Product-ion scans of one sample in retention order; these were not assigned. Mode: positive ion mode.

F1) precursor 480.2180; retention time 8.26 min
strong (>30%): 109.0551 127.0454 138.0164 156.9910 181.0555 204.9816 230.9302 263.1979 281.1483 288.1434 300.1745 336.9563 381.1653 396.1726 399.1791 421.2624 434.3303 439.2115

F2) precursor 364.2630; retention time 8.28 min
strong (>30%): 282.2235
medium (5-30%): 133.1045 185.1307 283.2305
weak (<5%): 264.1095

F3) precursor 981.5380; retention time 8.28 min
strong (>30%): 981.5328
medium (5-30%): 822.7767 858.9373
weak (<5%): 219.1713 300.2071 458.1111 606.8178 697.3464 737.7919 763.7048 793.8019 815.6840 857.5975 885.2136 922.5073 936.6808 974.3218 974.4930

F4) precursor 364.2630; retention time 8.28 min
strong (>30%): 282.2234 283.2272
medium (5-30%): 93.0750 175.0826 181.0890 250.1016 277.1352 297.1474 306.1996 311.1875 347.1863
weak (<5%): 195.0628 219.1116 279.1364

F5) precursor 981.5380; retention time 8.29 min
strong (>30%): 981.5236
medium (5-30%): 540.7985 871.2802 960.6544
weak (<5%): 411.2770 416.3312 595.5533 596.5461 601.1083 686.9298 808.9150 859.7847 859.9034 865.9590 873.0725 877.1454 914.2818 933.5349

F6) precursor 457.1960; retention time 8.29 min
strong (>30%): 89.0582 156.1453 169.1508 211.1180 214.1158 217.1714 220.1357 264.1331 273.1431 287.1603 289.1071 312.2069 327.2192 336.2982 357.8260 417.2280 421.1957 425.2881

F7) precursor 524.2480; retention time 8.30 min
strong (>30%): 236.1797 280.2031 349.1759 357.1658 397.1171 398.8255 438.0416 441.8069 443.1145 465.4290 476.2804 483.3148
medium (5-30%): 122.0636 277.1999 279.1303 427.3427 454.2370 465.2739

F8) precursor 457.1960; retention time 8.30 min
strong (>30%): 128.0625 161.0165 174.1349 189.1672 289.1574 304.1243 337.0647 411.2812 417.1298 421.2455
medium (5-30%): 95.0806 136.9298 231.0419 235.1010 236.1288 278.2306 353.0101 357.2715

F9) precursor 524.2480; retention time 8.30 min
strong (>30%): 161.0653 174.0305 174.0605 235.2259 237.1162 249.1799 266.2104 336.0893 348.0900 383.7556 409.1510 420.9676 422.1032 442.2724 442.8888 443.3497 483.2183 483.2633

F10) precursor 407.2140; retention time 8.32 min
strong (>30%): 163.1114 169.1205 181.0858 193.1316 204.1877 211.1475 213.1800 220.1377 224.1351 235.1625 239.1246 243.2087 280.1903 349.1483 366.2204 389.2699 390.3125 407.2107

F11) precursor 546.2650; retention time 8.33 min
strong (>30%): 109.0631 194.0583 277.1501 279.0167 279.0943 313.0787 349.8670 369.2274 374.1246 412.0722 415.6937 464.1871 491.2764 500.3391 501.1341 514.2136 519.3514 528.3073

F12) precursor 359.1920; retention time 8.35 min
strong (>30%): 100.0842 183.8928 194.8611 204.0800 216.1422 219.1061 221.1063 236.9922 247.1906 273.1195 278.1965 278.2111 280.1564 284.2439 303.2126 303.2515 319.1824 359.1926

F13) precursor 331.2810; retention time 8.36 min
strong (>30%): 167.1543 249.2323
medium (5-30%): 168.1569 250.2375

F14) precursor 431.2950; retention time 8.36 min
strong (>30%): 85.0388 162.1035 174.9940 201.1622 207.0659 263.1699 299.1211 307.2123 309.1932 330.2556 334.3028 343.3029 349.2780 349.3282 382.4602 387.0159 391.2037 391.2474

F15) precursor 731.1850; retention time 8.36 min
strong (>30%): 731.1917
medium (5-30%): 381.1844 423.2966 480.7136 583.1766 615.1111 682.2724
weak (<5%): 249.1325 486.2534 503.1771 607.9674 616.9822 628.3093 628.8668 667.7325 695.3990 714.4011 715.3051

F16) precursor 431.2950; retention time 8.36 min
strong (>30%): 85.0285 85.0361 127.0736 149.0280 153.0803 185.1503 189.1638 190.0871 218.1155 231.0662 233.1321 289.9636 299.2022 313.8484 315.1041 351.1707 385.2537 431.2997

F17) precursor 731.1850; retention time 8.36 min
strong (>30%): 103.0751 117.0944 273.1486 315.1613 343.1451 358.2647 415.1743 482.6898 542.7426 548.1939 585.3050 600.1769 622.0381 627.3546 648.9909 692.0359 696.3606 706.4072

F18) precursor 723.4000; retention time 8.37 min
strong (>30%): 723.4075
medium (5-30%): 566.3306 596.4021 638.0948 677.3084 701.3326
weak (<5%): 133.0879 166.0921 236.0939 361.1712 384.9099 412.2213 468.9849 522.5435 561.3119 580.3778 609.8362 686.0250

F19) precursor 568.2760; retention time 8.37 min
strong (>30%): 70.0668 112.0774 131.0726 220.1447 241.1378 311.1697 352.1517 356.1483 385.8552 419.2833 443.1232 444.9784 446.9998 457.2054 479.2788 482.0564 486.4781 551.2763

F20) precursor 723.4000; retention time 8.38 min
strong (>30%): 723.4033
medium (5-30%): 480.2218 647.3340
weak (<5%): 208.0670 277.2305 414.6865 495.0371 523.2778 543.2023 546.2781 571.3177 607.0678 640.8134 660.0012 664.0302 690.8775 706.4788 709.6330

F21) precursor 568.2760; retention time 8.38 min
strong (>30%): 287.1388 339.2242 356.1516 442.3510 444.9810 451.2953 462.3118 467.1895 523.1965 550.3455 550.4055
medium (5-30%): 291.2119 297.1592 323.0929 351.2627 402.1255 523.2257 523.2616

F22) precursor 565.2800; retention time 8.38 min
strong (>30%): 565.2846
medium (5-30%): 208.0699 210.0827 264.1494 266.1232 288.1982 332.1677 332.8940 405.1757 407.2326 447.2295 468.2513 510.2898 536.2578 556.2904 557.3084
weak (<5%): 144.0786 291.1956

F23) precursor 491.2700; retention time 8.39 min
strong (>30%): 291.1560 291.1665 319.1520 351.1800
medium (5-30%): 135.0754 177.1646 188.0331 263.1643 273.1483 288.1544 303.1824 323.1936 324.9199 331.1545 383.2023 389.2359 391.2993 405.2057

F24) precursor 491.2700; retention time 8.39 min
strong (>30%): 263.1609 274.1525 291.1602 309.0956 319.1510 319.1651 351.1744 351.1894 355.2119
medium (5-30%): 207.0721 226.2599 273.1535 323.1890 347.2419 351.2050 404.1222 432.2510 443.2257

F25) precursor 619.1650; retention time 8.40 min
strong (>30%): 149.0241 207.0659
medium (5-30%): 65.0429 171.0498 182.1634 208.0602 208.0715 247.0932 348.1570 355.0779 391.3401 400.0504 413.1225 413.1434 413.9391 424.7380 561.1439 561.2567

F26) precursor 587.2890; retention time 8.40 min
strong (>30%): 587.2976
medium (5-30%): 133.0869 207.0731 343.0100 399.0290 407.1330 501.8437 558.7869
weak (<5%): 89.0596 121.0613 208.0543 244.2265 299.1166 371.1095 522.3056 523.3578 532.2551 564.7793

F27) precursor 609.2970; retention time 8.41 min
strong (>30%): 364.1869 609.2974
medium (5-30%): 137.0585 161.0965 227.0972 244.1868 289.1399 305.1006 332.1547 355.0847 391.0167 448.3448 483.0116 513.2548 569.0502 580.2898 580.7927 602.6305

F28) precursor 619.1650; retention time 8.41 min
strong (>30%): 149.0250 207.0669
medium (5-30%): 189.0522 190.0612 208.0667 240.1566 297.0454 339.0872 355.0679 355.0846 395.1254 489.2482 503.1414 524.6611 561.1412 561.1656
weak (<5%): 221.0151 619.1612

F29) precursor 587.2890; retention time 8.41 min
strong (>30%): 127.1107 243.0081 259.1077 260.0237 273.1428 305.1603 312.2617 349.1914 354.6862 426.3307 442.9767 454.9244 529.2584 530.2963 535.2925 538.7291 542.1337 578.7998

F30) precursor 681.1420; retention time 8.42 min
strong (>30%): 207.0622 214.1164 371.1618 376.9936 427.1980 455.3156 457.0888 477.2156 503.6532 554.8632 574.2923 591.2692 593.3505 609.3332 628.8591 663.3352 664.1129
medium (5-30%): 662.0068

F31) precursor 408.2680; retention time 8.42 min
strong (>30%): 106.0395 151.0801 235.1360 264.2119 266.1778 266.9494 270.9942 283.0798 284.1390 326.1800 326.2172 326.9513 349.2061 360.2611 373.2543 380.2330
medium (5-30%): 95.0831 291.0967

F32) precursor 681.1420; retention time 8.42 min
strong (>30%): 98.9842 265.1128 278.1791 466.7624 650.2832 664.4103
medium (5-30%): 155.0619 258.1858 266.1036 269.1502 322.6604 393.1237 409.2299 442.1805 471.2172 481.8430 613.2217 635.2761

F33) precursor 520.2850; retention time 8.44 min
strong (>30%): 117.0918 127.9560 141.0907 166.0932 177.1314 295.1294 335.1911 342.2491 363.1975 364.2884 422.2196 466.9102 469.2159 471.2110 487.2504 489.2712 492.2575 520.2816

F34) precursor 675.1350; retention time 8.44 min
strong (>30%): 117.0607 131.0889 316.1651 317.2182 335.2199 375.1709 391.2006 393.9415 431.2212 495.3925 517.1873 539.3611 561.3159 583.3010 593.9327 653.3314 658.4528 673.5522

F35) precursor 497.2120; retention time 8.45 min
strong (>30%): 210.0861
medium (5-30%): 110.0354 123.0406 211.0936 309.1332 311.1468

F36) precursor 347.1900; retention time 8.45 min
strong (>30%): 123.0887 137.0479 137.1285 151.0476 206.0524 216.2030 237.1371 242.2811 247.1621 258.1906 260.1825 265.0509 266.1711 283.0896 301.2556 307.1694 307.1824 329.2512

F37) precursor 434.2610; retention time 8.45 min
strong (>30%): 81.0667 137.0949 191.0207 193.0910 198.1558 243.1111 243.1361 251.1766 254.1669 277.2400 293.1398 321.2313 330.1811 336.2393 359.1932 376.2220 393.2074 417.1714

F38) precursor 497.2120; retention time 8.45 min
strong (>30%): 210.0865
medium (5-30%): 110.0343 123.0413 211.0944 309.1324 311.1450

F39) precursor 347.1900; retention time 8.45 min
strong (>30%): 98.0989 111.0812 136.0930 161.0511 168.0984 185.8946 193.0688 193.9730 213.0492 247.1202 248.2001 254.1663 260.1125 265.1189 265.1662 289.0670 329.1960 345.0883

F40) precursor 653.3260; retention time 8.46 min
strong (>30%): 149.0295 207.0690 207.0782 225.0781 233.0594 265.1113 273.1343 339.1931 413.1282 471.1662 516.2525 540.3297 553.1697 645.8481
medium (5-30%): 121.0349 619.1650 619.1840 624.3086

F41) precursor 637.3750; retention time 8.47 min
strong (>30%): 149.0222 149.0286 206.0207 207.0687 208.0717 265.1084 291.2243 305.9675 413.1107 413.1217 425.3712 471.1837 594.2844 608.3066 619.2017
medium (5-30%): 266.1255 297.0406 321.2404

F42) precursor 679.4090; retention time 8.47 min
strong (>30%): 89.0594 273.1759 276.9984 315.1578 411.1750 421.2105 429.1997 480.7740 508.0780 508.2337 508.2868 537.7515 557.9661 599.0728 614.3397 659.6772 673.0397 677.6766

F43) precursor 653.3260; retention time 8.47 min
strong (>30%): 653.3353
medium (5-30%): 136.9327 187.1383 199.1094 207.0670 210.1208 227.0959 372.1879 379.2057 422.2303 471.1514 471.9798 481.2114 567.0010 572.9687 595.3350 601.3750 645.8474

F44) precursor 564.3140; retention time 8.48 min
strong (>30%): 282.1417 309.1481 440.7556 441.8147 497.2346 521.3012 536.2728 543.3268 564.3126
medium (5-30%): 147.1056 251.2120 315.0899 353.1280 380.9187 434.1586 440.1834 533.8299 535.8306

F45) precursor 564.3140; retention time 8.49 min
strong (>30%): 411.1512 441.8050 446.2021 503.3381 543.3071
medium (5-30%): 80.0274 105.0611 230.1132 250.1116 251.1606 261.1224 264.1906 286.1082 482.8160 483.3602 523.2491 542.7938 547.3317

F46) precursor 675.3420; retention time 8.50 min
strong (>30%): 213.0894 234.0955 338.2185 347.1537 469.6779 497.1174 498.8752 500.2400 503.2566 525.2065 539.3354 579.3431 584.8457 589.1147 614.0242 617.9583 638.4361 646.3259

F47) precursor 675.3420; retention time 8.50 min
strong (>30%): 202.0688 291.0598 307.1886 349.7866 354.2188 374.8414 407.3344 430.0324 501.2035 502.1452 589.0425 593.2596 594.2432 608.9359 617.3461 636.6526 659.3107 659.7684

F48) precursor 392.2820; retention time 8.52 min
strong (>30%): 311.1300
medium (5-30%): 142.9387 201.0982 253.1684 264.2012 310.0714 351.2059 352.1250 371.8234
weak (<5%): 221.1492 332.1976

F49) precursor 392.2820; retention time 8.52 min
strong (>30%): 311.1266
medium (5-30%): 142.9358 142.9441
weak (<5%): 255.0928 308.1606

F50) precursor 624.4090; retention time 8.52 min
strong (>30%): 139.1121 277.1778 311.1289 312.1411 359.0944 388.2203 395.6740 442.7339 543.9822 555.6923
medium (5-30%): 236.1337 336.2258 336.3358 369.0220 411.1370 478.8606 499.1690 593.2363

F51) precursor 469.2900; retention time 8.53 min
strong (>30%): 305.1109
medium (5-30%): 136.9225 136.9309 193.1478 215.0888 259.1138 259.1237 261.1401 305.0847 306.1153 321.2451 394.2148
weak (<5%): 173.0737 255.0979 260.1247 376.2366

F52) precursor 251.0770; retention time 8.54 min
strong (>30%): 91.0558 117.0732 135.0461 143.0469 159.0340 165.0691
medium (5-30%): 77.0388 95.0576 115.0568 121.1088 135.1254 144.0551 180.0953 192.0913 192.9825 210.0320 215.0976 233.1656

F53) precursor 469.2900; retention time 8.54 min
strong (>30%): 259.1146 305.1141
medium (5-30%): 171.0636 215.0833 260.1169 306.1074 306.1232 346.1424 410.2037
weak (<5%): 273.2646 298.1911 306.1350 384.0352 429.2182

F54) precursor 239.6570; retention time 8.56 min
strong (>30%): 200.2012
medium (5-30%): 88.0758 102.0916 116.1078

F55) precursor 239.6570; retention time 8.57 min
strong (>30%): 200.2009
medium (5-30%): 88.0760 102.0918 116.1080

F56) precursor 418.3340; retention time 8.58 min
strong (>30%): 203.1064 219.1724 277.1435
medium (5-30%): 153.0626 156.0515 187.9926 212.8416 213.0492 224.1733 263.1231 263.1339 296.0373 302.1698 334.8460 336.1218 359.2172 377.1703 401.2488

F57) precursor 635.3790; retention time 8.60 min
strong (>30%): 133.0873 295.8207 317.1723 331.7939 341.1195 387.2386 388.1735 410.9951 437.0585 519.7763 525.3778 535.3326 549.2593 560.2689 565.3731 594.0869 617.4283 622.0616

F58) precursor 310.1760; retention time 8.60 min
strong (>30%): 107.0915 126.1284 151.1595 181.0901 182.9408 209.1253 209.8765 229.0232 269.1986
medium (5-30%): 69.0739 109.1048 133.0996 149.0953 162.0606 167.0738 228.1794 250.1479 293.2245

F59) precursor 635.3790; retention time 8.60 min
strong (>30%): 222.0765 239.1124 243.1141 260.2151 271.1662 335.2137 483.5017 490.2677 513.8098
medium (5-30%): 177.1110 242.9895 329.0930 504.6604 507.9854 572.2075 574.3887 583.2676 590.3548

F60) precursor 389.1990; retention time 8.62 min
strong (>30%): 97.0688 123.1177 143.0758 170.0930 184.0865 203.1061 206.0659 226.1990 248.0961 251.1313 261.1417 267.1313 273.1593 279.1706 307.1620 307.1930 348.1667 372.2989

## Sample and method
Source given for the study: cover crops
Preparation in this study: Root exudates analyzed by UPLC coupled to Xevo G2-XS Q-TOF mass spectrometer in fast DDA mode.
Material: root exudate
Project: CoverCrop RootExudates LCMS/MS DDA
Repository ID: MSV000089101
